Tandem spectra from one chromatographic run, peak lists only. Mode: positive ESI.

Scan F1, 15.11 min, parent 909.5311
 Peak m/z Rel. Int.
-------------------
  157.100        56
  184.073        87
  264.262        55
  282.275        70
  283.014      1000
  284.023        84
  285.013       101
  341.296       124
  362.272        50
  507.147        50
  531.186        51
  566.195        58
  627.524       125
  629.535        63
  630.536        69
  649.505       152
  650.510       110
  650.644        56
  651.531        61
  718.368        66
  775.402        56
  909.524       265

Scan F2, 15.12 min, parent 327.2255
 Peak m/z Rel. Int.
-------------------
  102.093       192
  109.892       133
  137.131       161
  149.021       154
  149.131       152
  161.133       143
  164.912       156
  171.986       140
  176.024       152
  217.884       145
  222.864       166
  239.163       131
  239.876       159
  242.124       147
  250.136       156
  253.903       131
  256.259       269
  265.884       131
  269.223       135
  285.273       166
  308.155       138
  327.227      1000

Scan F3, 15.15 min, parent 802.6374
 Peak m/z Rel. Int.
-------------------
   95.087        92
  109.099        67
  121.102        76
  135.119       132
  165.161        58
  184.074      1000
  184.112        87
  185.074        76
  247.241        77
  265.249       102
  282.284        74
  308.295       102
  321.319        58
  339.286        67
  605.552        63
  606.558        60
  619.560       134
  659.593       268
  660.603        94
  661.611       535
  662.615       336
  663.619       157

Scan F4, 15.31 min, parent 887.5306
 Peak m/z Rel. Int.
-------------------
  119.082       171
  123.110        68
  133.097        83
  171.113       119
  184.067        85
  185.126        90
  189.159        88
  203.174       111
  283.010       578
  339.273        67
  341.294       739
  342.299       190
  603.513       154
  605.527       167
  606.532        81
  625.504        73
  627.514      1000
  628.518       466
  629.526       316
  630.522       135
  885.513        96
  887.532        78

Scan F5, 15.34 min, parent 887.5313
 Peak m/z Rel. Int.
-------------------
  109.096        87
  117.067       144
  145.098        97
  147.112        91
  155.001        87
  175.142       102
  184.065       203
  203.171        91
  204.173        93
  267.256       135
  269.216       119
  283.009       540
  284.010        92
  341.293       529
  605.526       441
  606.534       111
  627.510      1000
  628.514       441
  629.522       296
  630.528       105
  631.547        87
  885.517        99

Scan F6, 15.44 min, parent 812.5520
 Peak m/z Rel. Int.
-------------------
  113.094        36
  121.103        63
  123.123        29
  125.000        35
  184.076      1000
  208.002       217
  264.277        37
  337.278        38
  339.299        36
  341.307        32
  345.285        30
  376.300        29
  421.367        29
  551.505        77
  552.500        31
  605.560        93
  627.538        66
  629.557       320
  630.563        92
  631.579       126
  673.622        43
  812.556        51

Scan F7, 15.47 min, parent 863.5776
 Peak m/z Rel. Int.
-------------------
   95.088        75
  107.088        52
  109.103        83
  121.110        52
  133.100        75
  135.118        73
  184.075       111
  265.257       107
  267.273       107
  283.026        57
  319.264        48
  341.311        52
  426.846        49
  490.199        52
  579.543        59
  601.526       134
  603.545      1000
  604.545       385
  604.642        61
  605.559       694
  606.564       168
  607.563       122

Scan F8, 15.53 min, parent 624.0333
 Peak m/z Rel. Int.
-------------------
  204.975        12
  287.949        13
  289.945        14
  331.954        21
  351.963        11
  352.941        10
  353.957        10
  393.972        45
  413.975        15
  415.971        29
  455.985        28
  475.994        26
  477.989        64
  478.983        18
  540.005       144
  541.012        20
  558.018        45
  622.029      1000
  624.035        28

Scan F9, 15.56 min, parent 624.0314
 Peak m/z Rel. Int.
-------------------
  248.984        11
  269.938        12
  289.947        18
  329.953        12
  331.955        14
  333.952        18
  353.954        13
  373.960        12
  393.969        35
  413.974        26
  415.973        18
  455.986        18
  475.994        37
  476.996        11
  477.990        52
  496.002        11
  520.014        10
  540.004       125
  541.010        18
  558.016        64
  622.029      1000
  624.031        37

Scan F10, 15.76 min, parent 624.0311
 Peak m/z Rel. Int.
-------------------
  125.992        13
  269.938        11
  287.945        16
  289.945        15
  331.954        21
  351.957        13
  353.954        10
  393.969        33
  413.977        29
  415.971        28
  455.986        39
  457.983        22
  475.995        40
  477.988        78
  478.984        15
  540.007       157
  541.005        22
  558.016        41
  559.018        13
  622.030      1000
  624.036        30

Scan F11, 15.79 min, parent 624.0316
 Peak m/z Rel. Int.
-------------------
  245.938        10
  287.948        15
  289.941        15
  290.928        11
  331.956        25
  333.949        12
  351.960        29
  353.959        12
  393.968        31
  395.965        11
  413.975        23
  415.973        24
  455.984        41
  457.982        11
  475.993        37
  477.989        68
  478.990        13
  540.006       146
  541.010        26
  558.015        49
  622.029      1000
  624.031        42

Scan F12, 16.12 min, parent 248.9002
 Peak m/z Rel. Int.
-------------------
   50.946        85
   66.886       107
  113.965       131
  115.959      1000
  133.103       131
  133.968       371
  137.964        90
  148.085        84
  149.093       102
  149.988        88
  165.116       108
  167.923       138
  167.946        91
  177.913        90
  180.059       117
  185.861       129
  185.926       120
  186.922        87
  197.888        92
  199.888       100
  204.939        87
  210.933       125

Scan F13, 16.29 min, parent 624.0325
 Peak m/z Rel. Int.
-------------------
  269.937        11
  289.942        13
  290.928        11
  291.938        11
  331.953        26
  351.960        18
  393.970        40
  395.968        13
  413.976        25
  415.974        25
  455.987        31
  457.983        18
  475.994        33
  477.988        71
  540.005       154
  541.007        18
  558.016        53
  622.029      1000
  624.031        22

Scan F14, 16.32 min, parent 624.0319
 Peak m/z Rel. Int.
-------------------
  125.991        11
  269.937        11
  289.940        11
  290.926        12
  331.954        29
  333.948        11
  349.965        11
  351.960        17
  393.970        44
  413.977        23
  415.972        24
  455.987        32
  457.984        13
  475.991        41
  477.989        62
  540.005       142
  541.010        18
  558.015        55
  559.021        13
  622.029      1000
  624.035        26

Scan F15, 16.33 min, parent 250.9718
 Peak m/z Rel. Int.
-------------------
   99.988       180
  113.964       210
  115.054       133
  115.959      1000
  116.962       131
  131.915       113
  132.958       124
  133.971       460
  137.016       113
  148.032       133
  152.945       192
  160.883       135
  165.955       120
  167.916       271
  168.921       138
  177.911       311
  185.930       224
  202.921       136
  203.936       122
  207.949       117
  228.937       127
  238.865       120

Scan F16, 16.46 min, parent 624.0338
 Peak m/z Rel. Int.
-------------------
  289.943        13
  331.954        23
  351.957        18
  393.969        34
  413.976        26
  415.971        19
  455.986        28
  457.981        11
  475.993        36
  477.989        45
  540.005       114
  541.007        21
  558.014        40
  622.029      1000
  624.032        27

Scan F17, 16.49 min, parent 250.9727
 Peak m/z Rel. Int.
-------------------
   92.897        51
   96.932        51
   97.969        56
  105.071        65
  109.064        58
  115.960      1000
  131.971        53
  133.970       333
  135.119        46
  140.863        46
  145.067        53
  156.886        49
  156.988        47
  167.918       216
  170.963        60
  189.918        47
  190.930        50
  196.925        66
  205.925        67
  216.951        49
  226.966        53
  248.935        50

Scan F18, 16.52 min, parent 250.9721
 Peak m/z Rel. Int.
-------------------
   46.029        60
  114.963        61
  115.959      1000
  117.960       125
  118.923        61
  128.905        59
  129.063        56
  133.969       492
  136.015        70
  139.078        59
  152.950        55
  174.899        62
  178.904        64
  185.851        61
  190.873        54
  191.923        61
  209.949        66
  224.931        58
  225.038        59
  226.953        56
  229.904        55
  247.973        54

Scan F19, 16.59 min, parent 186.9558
 Peak m/z Rel. Int.
-------------------
   97.968       621
   98.935       181
  100.931      1000
  101.959       161
  113.963       364
  116.925       150
  116.971       283
  117.933       262
  118.943       553
  118.968       139
  126.945       142
  126.965       133
  128.939       220
  128.957       153
  136.952       231
  137.065       139
  145.929       203
  149.025       155
  152.039       137
  153.957       159
  159.969       323
  163.936       211

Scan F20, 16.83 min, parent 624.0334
 Peak m/z Rel. Int.
-------------------
  289.942        13
  291.938        10
  331.953        22
  351.957        15
  373.963        11
  393.970        42
  413.976        17
  415.973        25
  455.986        32
  457.981        14
  475.992        35
  477.989        67
  540.005       139
  541.009        16
  558.016        42
  622.029      1000
  624.032        25

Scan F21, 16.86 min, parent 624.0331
 Peak m/z Rel. Int.
-------------------
  269.938        10
  289.941        12
  331.953        23
  351.959        11
  393.969        38
  413.975        17
  415.971        33
  455.985        32
  475.991        41
  477.989        60
  478.991        10
  540.006       135
  541.006        20
  558.013        49
  622.029      1000
  624.034        24

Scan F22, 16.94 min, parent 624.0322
 Peak m/z Rel. Int.
-------------------
  269.936        11
  289.944        14
  290.925        19
  331.953        18
  333.948        13
  351.960        13
  393.970        33
  413.976        20
  415.973        27
  455.986        31
  457.980        12
  475.994        35
  477.989        52
  540.005       137
  541.009        14
  558.016        46
  622.029      1000
  624.033        25

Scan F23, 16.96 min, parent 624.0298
 Peak m/z Rel. Int.
-------------------
  269.936        11
  289.943        16
  290.926        10
  331.953        25
  351.958        18
  353.958        12
  373.964        10
  393.969        34
  413.976        25
  415.970        24
  455.985        34
  457.982        10
  475.992        36
  477.989        56
  478.987        12
  540.005       153
  541.008        18
  558.015        50
  622.029      1000
  624.032        22

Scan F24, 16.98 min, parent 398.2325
 Peak m/z Rel. Int.
-------------------
  115.959      1000
  117.957       124
  133.969       510
  220.863       208
  229.920       120
  238.873       175
  247.931       160
  254.925       151
  256.884       232
  257.118        98
  264.924       116
  266.928       148
  267.950        96
  271.932       102
  290.925       122
  295.978       138
  296.049        93
  311.948       112
  313.171        93
  316.979       133
  321.845        96
  373.969        94

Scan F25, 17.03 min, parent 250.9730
 Peak m/z Rel. Int.
-------------------
   55.905       104
   93.069        96
   99.982        82
  113.962       147
  114.962        83
  115.959      1000
  129.004       103
  133.969       229
  139.897        99
  147.035        83
  151.114        87
  152.081       104
  160.905       113
  167.960        87
  171.959        89
  177.018        90
  185.925       142
  203.932        94
  206.990        90
  217.871        84
  230.042        86
  243.874        97

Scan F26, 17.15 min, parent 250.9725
 Peak m/z Rel. Int.
-------------------
   84.110       105
  115.959      1000
  117.958       174
  131.976        86
  133.064       102
  133.966       394
  134.005       109
  159.107       106
  160.991        88
  167.919       112
  168.918       105
  177.166        88
  185.883        94
  188.862       109
  198.934        91
  203.940        99
  204.946        85
  205.899        99
  208.911        88
  212.031        89
  226.959        89
  228.904        99

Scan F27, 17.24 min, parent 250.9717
 Peak m/z Rel. Int.
-------------------
   95.084       103
  111.972        83
  115.958      1000
  119.084        94
  131.976       155
  133.970       254
  133.994       103
  134.969        84
  136.073        79
  137.964        82
  139.954        84
  151.984        94
  167.917       129
  170.990        76
  186.925        92
  187.910       130
  191.956        98
  195.098        86
  201.180       103
  203.932        77
  206.904       106
  248.001        95

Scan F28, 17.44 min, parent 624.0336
 Peak m/z Rel. Int.
-------------------
  125.992        17
  287.947        11
  289.943        13
  331.953        24
  351.960        18
  393.970        34
  413.975        27
  415.973        22
  455.986        31
  457.985        13
  475.995        38
  477.988        58
  540.005       139
  541.005        27
  558.015        43
  622.030      1000
  624.033        25

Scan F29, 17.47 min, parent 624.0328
 Peak m/z Rel. Int.
-------------------
  289.943        15
  290.928        13
  311.947        12
  331.953        15
  351.960        24
  353.955        13
  393.970        33
  413.976        36
  415.970        25
  455.985        31
  457.983        12
  475.992        36
  477.989        61
  540.005       126
  541.008        22
  558.016        44
  622.030      1000
  624.034        27

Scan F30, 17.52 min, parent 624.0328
 Peak m/z Rel. Int.
-------------------
  125.991        10
  289.943        12
  331.954        25
  351.960        11
  352.945        12
  393.970        38
  413.975        29
  415.974        22
  455.987        31
  457.985        13
  475.993        44
  477.990        56
  540.005       148
  541.009        28
  558.015        49
  622.030      1000
  624.033        28

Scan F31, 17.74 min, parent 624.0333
 Peak m/z Rel. Int.
-------------------
  289.944        17
  290.927        11
  331.954        32
  349.962        11
  351.961        15
  353.954        18
  393.970        39
  395.966        11
  413.977        34
  415.971        22
  455.986        40
  457.982        13
  475.993        40
  477.988        60
  478.992        10
  540.005       135
  541.009        19
  558.014        48
  622.029      1000
  624.034        24

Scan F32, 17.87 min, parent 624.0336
 Peak m/z Rel. Int.
-------------------
  287.944        11
  289.942        18
  290.928        11
  329.958        13
  331.952        21
  351.962        20
  393.970        50
  395.970        11
  413.978        26
  415.971        29
  455.987        23
  457.984        14
  475.995        35
  477.988        71
  540.005       140
  541.008        14
  558.014        49
  622.029      1000
  624.034        30

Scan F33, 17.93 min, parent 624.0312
 Peak m/z Rel. Int.
-------------------
  125.991        10
  269.936        11
  289.942        11
  331.955        18
  351.960        13
  393.970        38
  413.977        17
  415.973        22
  455.986        28
  457.982        10
  475.993        26
  477.988        56
  478.992        11
  540.006       145
  541.010        15
  558.015        36
  559.017        12
  622.030      1000
  624.031        34

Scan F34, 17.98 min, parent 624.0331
 Peak m/z Rel. Int.
-------------------
  269.935        10
  289.943        12
  290.927        11
  331.956        21
  333.950        11
  351.960        11
  373.963        14
  393.969        33
  413.978        20
  415.970        24
  455.986        33
  457.982        12
  475.994        45
  477.988        50
  540.006       142
  541.010        19
  558.017        51
  559.018        11
  622.029      1000
  624.034        21

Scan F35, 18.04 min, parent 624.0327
 Peak m/z Rel. Int.
-------------------
  245.937        13
  269.935        13
  274.930        11
  289.943        17
  331.955        22
  349.963        11
  351.960        12
  353.953        12
  373.964        13
  393.970        28
  413.978        29
  415.973        22
  455.988        27
  457.983        17
  475.994        29
  477.988        53
  540.005       122
  541.007        26
  558.015        60
  622.029      1000
  624.033        28

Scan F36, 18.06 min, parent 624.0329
 Peak m/z Rel. Int.
-------------------
  269.937        13
  274.933        13
  289.942        17
  331.954        25
  351.959        17
  352.943        12
  371.964        10
  393.970        34
  413.976        29
  415.972        25
  455.988        26
  457.984        10
  475.991        30
  477.989        71
  540.004       169
  541.008        24
  558.017        47
  622.029      1000
  624.034        23

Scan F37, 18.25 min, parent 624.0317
 Peak m/z Rel. Int.
-------------------
  274.933        10
  311.947        10
  331.952        13
  351.958        13
  393.971        33
  413.975        23
  415.972        19
  455.986        22
  475.992        35
  477.989        64
  540.005       125
  541.009        27
  558.014        40
  622.029      1000
  624.032        27

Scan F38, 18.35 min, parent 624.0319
 Peak m/z Rel. Int.
-------------------
  245.935        15
  287.948        13
  289.944        20
  309.950        11
  329.956        14
  331.954        23
  351.957        13
  352.940        12
  393.968        45
  411.982        12
  413.976        23
  415.968        32
  455.988        36
  457.982        20
  475.994        35
  477.991        79
  540.005       134
  541.009        27
  558.014        45
  559.022        13
  622.029      1000
  624.032        35

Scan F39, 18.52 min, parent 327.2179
 Peak m/z Rel. Int.
-------------------
  105.025        93
  106.083        92
  109.095        90
  143.118        83
  151.031       102
  152.979       109
  167.988        89
  200.988        92
  214.127        89
  215.879       150
  222.960        96
  228.881        94
  233.147        83
  233.887       140
  247.230       185
  256.138        89
  258.885       111
  261.887       128
  264.001        90
  281.029       104
  325.200       221
  327.216      1000

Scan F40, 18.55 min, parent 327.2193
 Peak m/z Rel. Int.
-------------------
  117.960        68
  124.084        54
  135.116        75
  137.132        51
  149.022        99
  149.125        87
  150.020        86
  210.877        55
  213.129        52
  214.251        62
  215.886        96
  217.879        61
  220.860        53
  230.854        85
  240.185        69
  240.873       107
  247.236        72
  265.244        55
  282.265        52
  285.268        83
  325.207       176
  327.218      1000

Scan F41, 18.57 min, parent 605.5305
 Peak m/z Rel. Int.
-------------------
  111.083        77
  111.118        44
  153.015        47
  160.027        44
  193.189        49
  201.121        46
  205.155        47
  247.231        48
  265.245        74
  292.899        55
  301.133       340
  303.138        44
  313.177        49
  325.203        98
  327.182       116
  327.218      1000
  328.222       252
  339.173        65
  349.103        44
  475.545        53
  603.518        62
  605.526       162

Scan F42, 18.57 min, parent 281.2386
 Peak m/z Rel. Int.
-------------------
   91.051        30
   93.072        27
   95.085        24
  107.080        31
  113.087        24
  121.025       103
  121.098        48
  122.025        26
  134.092        26
  135.110        40
  149.018      1000
  150.022       165
  163.140        39
  167.032        44
  181.151        24
  184.083        30
  185.924        26
  187.102        42
  195.167        26
  199.104        29
  202.043        27
  225.127        25

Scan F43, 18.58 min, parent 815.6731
 Peak m/z Rel. Int.
-------------------
  109.097        38
  121.095        27
  123.114        24
  124.993        36
  184.068      1000
  185.069        71
  186.070        33
  207.991       121
  264.261        29
  339.279        30
  341.295        43
  605.540        37
  627.510        28
  628.520        28
  629.529       147
  630.533        82
  631.544       204
  632.552        69
  633.557        99
  634.565        35
  673.588        35
  674.611        35

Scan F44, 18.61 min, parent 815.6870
 Peak m/z Rel. Int.
-------------------
  109.097        24
  155.010        21
  184.071      1000
  185.074        87
  207.997        64
  339.288        20
  341.299        31
  352.281        26
  367.316        23
  376.278        23
  606.552        34
  627.525        42
  628.527        28
  629.541       134
  630.543        98
  631.557       143
  632.564        65
  633.567        74
  634.571        34
  673.611        26
  674.602        23
  815.687        33

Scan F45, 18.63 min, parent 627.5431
 Peak m/z Rel. Int.
-------------------
  105.069        53
  166.088        50
  184.022        56
  246.956        50
  264.268        69
  301.143        75
  303.271        50
  305.250       180
  321.244       117
  323.249        49
  325.214        97
  326.222        64
  327.234      1000
  328.239       116
  329.247        62
  341.310       144
  501.279        55
  542.014        55
  624.042       208
  624.385        85
  625.048        89
  627.540        68

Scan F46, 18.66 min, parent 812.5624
 Peak m/z Rel. Int.
-------------------
  123.120        52
  125.001        68
  147.124        35
  184.079      1000
  185.084        61
  208.005       251
  264.273        44
  337.283        60
  341.315        50
  376.302        39
  449.385        34
  551.516        65
  605.566        65
  606.577        36
  627.556        89
  628.559        78
  629.568       304
  630.570        86
  631.587       100
  673.625        60
  674.648        41
  812.559        49

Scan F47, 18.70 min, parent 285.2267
 Peak m/z Rel. Int.
-------------------
  107.087       123
  109.102        96
  121.103        98
  123.122        78
  128.064        68
  133.102        81
  135.118       122
  145.107        77
  147.082        92
  159.121       127
  161.098        95
  169.108        71
  175.115       154
  177.133        73
  187.114        72
  187.154       107
  201.166        96
  210.893       137
  227.144        76
  230.876        76
  243.178        98
  285.227      1000

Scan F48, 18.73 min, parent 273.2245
 Peak m/z Rel. Int.
-------------------
  105.070       266
  123.085       256
  133.060       271
  133.101       351
  135.084       420
  143.088       251
  147.086       313
  161.064       261
  161.099       301
  161.136       398
  163.113       336
  173.136       274
  175.150       333
  189.129       306
  201.165       274
  203.146       388
  215.183       264
  229.127       293
  230.166       239
  258.199       266
  271.213       219
  273.224      1000

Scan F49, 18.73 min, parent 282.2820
 Peak m/z Rel. Int.
-------------------
   89.115       455
   92.057       470
   95.086      1000
  107.086       575
  115.967       655
  133.104       435
  134.096       525
  155.084       515
  159.079       540
  159.124       835
  171.083       470
  173.135       860
  177.130       530
  185.138       585
  191.186       495
  192.876       895
  198.102       555
  201.132       560
  213.129       490
  228.898       445
  238.876       450
  282.280       510

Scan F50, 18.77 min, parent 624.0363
 Peak m/z Rel. Int.
-------------------
  289.944        11
  331.956        27
  351.961        12
  353.959        10
  373.966        10
  393.972        32
  413.978        21
  415.975        18
  455.991        36
  457.983        14
  475.997        36
  477.993        63
  478.997        11
  540.010       147
  541.010        18
  558.020        42
  622.034      1000
  624.041        29

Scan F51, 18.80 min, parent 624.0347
 Peak m/z Rel. Int.
-------------------
  289.942        17
  331.954        10
  349.966        10
  351.962        18
  353.954        19
  393.971        27
  413.976        18
  415.972        12
  455.989        32
  475.994        30
  477.991        45
  540.007       121
  541.008        15
  558.017        34
  622.031      1000
  624.036        21

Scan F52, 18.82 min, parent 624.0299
 Peak m/z Rel. Int.
-------------------
  331.952        21
  351.957        17
  393.969        34
  413.977        13
  415.969        19
  455.985        27
  475.992        37
  477.986        53
  478.982        11
  540.003       156
  541.004        17
  558.014        47
  622.028      1000
  624.030        25

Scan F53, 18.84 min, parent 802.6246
 Peak m/z Rel. Int.
-------------------
  107.085        50
  109.104        75
  111.114        59
  139.107        47
  184.072       801
  185.072        67
  265.253        56
  266.247        61
  281.283        42
  308.290        61
  323.327        50
  339.285        72
  341.303        55
  397.365        55
  605.541       145
  606.550        57
  619.554        75
  659.590       296
  660.595       131
  661.606      1000
  662.608       347
  663.612       163

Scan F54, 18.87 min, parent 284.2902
 Peak m/z Rel. Int.
-------------------
  107.086       196
  109.068       210
  109.100       237
  121.101       199
  134.093       272
  135.077       264
  135.116       248
  145.098       316
  147.116       186
  149.137       252
  151.109       258
  159.083       213
  161.094       205
  175.145       384
  185.132       272
  201.122       222
  215.888       186
  227.174       230
  229.156       199
  269.223       320
  282.218       364
  284.291      1000

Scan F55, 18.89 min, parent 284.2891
 Peak m/z Rel. Int.
-------------------
  109.063       231
  111.077       206
  119.086       213
  121.098       357
  133.100       194
  134.097       263
  135.115       254
  147.112       428
  159.115       269
  165.126       222
  173.126       233
  177.122       235
  183.113       199
  185.130       256
  187.146       210
  199.140       262
  203.136       222
  227.172       262
  231.170       211
  245.222       203
  269.220       258
  284.288      1000

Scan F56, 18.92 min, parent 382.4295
 Peak m/z Rel. Int.
-------------------
   91.055       131
   95.082       187
   97.061       108
   97.095       173
   98.964       118
  100.074       129
  111.112       145
  114.088       142
  121.096       340
  139.109       152
  145.091       119
  147.112       106
  163.144       106
  219.200       168
  247.154       110
  269.186       135
  297.312       113
  321.307       298
  338.334       284
  370.116       140
  380.168       110
  382.430      1000

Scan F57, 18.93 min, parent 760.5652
 Peak m/z Rel. Int.
-------------------
   95.045        31
   97.063        50
  121.099        73
  139.142        30
  184.068      1000
  185.071        99
  205.087        44
  247.245        44
  313.267        30
  339.279       225
  340.289        44
  341.292        32
  342.304        56
  367.313        52
  395.341        49
  420.305        40
  577.500       135
  578.509        45
  603.511        36
  617.567        42
  619.579        62
  760.569        63

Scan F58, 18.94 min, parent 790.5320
 Peak m/z Rel. Int.
-------------------
   95.081        43
  109.097        29
  111.113        21
  121.096        41
  123.114        25
  135.112        39
  155.005        31
  184.067        66
  265.243        80
  266.247        20
  267.259        63
  339.276        58
  341.292        79
  342.300        28
  352.272        78
  353.276        19
  354.290        31
  603.515        60
  604.516        41
  605.529      1000
  606.533       395
  607.535       110

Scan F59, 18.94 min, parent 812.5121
 Peak m/z Rel. Int.
-------------------
  109.099        36
  120.963        39
  124.995        40
  163.139        46
  184.066      1000
  185.070        60
  207.991       527
  208.989        40
  265.244        40
  337.263        42
  339.279        50
  341.296       106
  551.481        35
  605.526        67
  606.528       112
  627.514       150
  628.516        97
  629.527       242
  630.527        70
  631.544        99
  673.586        50
  674.595        39

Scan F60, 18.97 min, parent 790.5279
 Peak m/z Rel. Int.
-------------------
   95.081        19
  109.097        45
  135.112        36
  149.127        25
  155.004        37
  184.066        72
  265.242        81
  266.245        17
  267.257        62
  339.276        63
  340.278        18
  341.289        81
  342.294        19
  352.269        78
  353.277        23
  354.288        34
  421.253        17
  603.509        65
  604.512        21
  605.526      1000
  606.528       456
  607.532       106

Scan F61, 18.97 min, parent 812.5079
 Peak m/z Rel. Int.
-------------------
   95.081        34
  124.995        33
  184.066      1000
  185.069        42
  207.990       454
  208.989        28
  265.240        30
  335.309        30
  337.260        67
  339.276        40
  341.292        81
  363.276        37
  605.530       118
  606.526        52
  627.510       133
  628.512        60
  628.616        30
  629.523       207
  630.528        46
  631.538       110
  673.585        45
  812.514        28

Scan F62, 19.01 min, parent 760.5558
 Peak m/z Rel. Int.
-------------------
  103.887        27
  124.993        36
  135.113        35
  184.065      1000
  185.069        89
  186.073        46
  287.138        27
  311.248        32
  313.259        33
  322.330        29
  335.313        37
  339.276       112
  340.278        53
  367.311        41
  368.319        31
  395.332        43
  575.476        28
  577.498       211
  578.494        49
  620.581        31
  758.542        37
  760.555        49

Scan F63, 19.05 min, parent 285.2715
 Peak m/z Rel. Int.
-------------------
   97.063       484
  102.087       543
  117.958       510
  119.078       596
  121.100       623
  135.110       556
  144.089       629
  147.116       656
  157.097       821
  161.088       722
  161.131       490
  171.112       808
  197.089       510
  201.157       523
  203.141       788
  215.145       556
  225.160       497
  228.883       484
  251.913       603
  269.223       682
  283.125       708
  283.203      1000

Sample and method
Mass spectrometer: maXis
Sample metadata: run type: blank; method: aqueous extract, maXis
Study: Human dataset
Tags: Human, Gastrointestinal tract
